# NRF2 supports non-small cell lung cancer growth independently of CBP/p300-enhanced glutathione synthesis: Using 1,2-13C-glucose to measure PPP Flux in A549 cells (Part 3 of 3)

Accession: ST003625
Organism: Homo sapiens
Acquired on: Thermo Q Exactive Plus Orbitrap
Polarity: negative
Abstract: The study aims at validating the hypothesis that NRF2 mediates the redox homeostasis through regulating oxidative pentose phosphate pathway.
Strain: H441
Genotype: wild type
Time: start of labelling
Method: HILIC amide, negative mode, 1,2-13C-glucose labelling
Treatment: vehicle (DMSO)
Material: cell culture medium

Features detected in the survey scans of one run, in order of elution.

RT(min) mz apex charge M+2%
0.13 122.035 5.2e5 - -
0.13 143.035 4.9e5 - -
0.13 157.051 4.6e5 - -
0.13 120.056 3.6e5 - -
0.13 124.051 3.1e5 - -
0.13 134.035 3.0e5 - -
0.13 108.019 2.5e5 - -
0.13 119.024 2.5e5 - -
0.13 170.046 2.1e5 - -
0.13 154.027 1.4e5 - -
0.13 127.016 1.2e5 - -
0.13 182.046 1.2e5 - -
0.14 114.935 1.1e6 - -
0.14 105.988 8.6e5 - -
0.14 134.046 6.4e5 - -
0.14 85.998 5.4e5 - -
0.14 115.920 5.0e5 - -
0.14 123.901 5.2e5 - -
0.14 94.979 4.9e5 - -
0.14 116.933 4.5e5 - -
0.14 232.975 4.1e5 - -
0.14 137.023 1.8e5 - -
0.14 112.998 1.7e5 - -
0.14 75.008 1.5e5 - -
0.14 213.055 1.4e5 - -
0.14 147.946 1.1e5 - -
0.14 66.009 1.1e5 - -
0.14 135.044 1.0e5 - -
0.15 159.938 8.4e5 1 -
0.15 156.944 4.1e5 - -
0.15 169.877 3.8e5 - -
0.15 249.097 3.3e5 - -
0.15 132.867 2.4e5 - -
0.15 144.922 2.2e5 - -
0.15 132.899 2.2e5 - -
0.15 176.843 1.7e5 - -
0.15 118.932 1.6e5 - -
0.15 137.891 1.4e5 - -
0.15 134.864 1.4e5 - -
0.15 125.899 1.4e5 - -
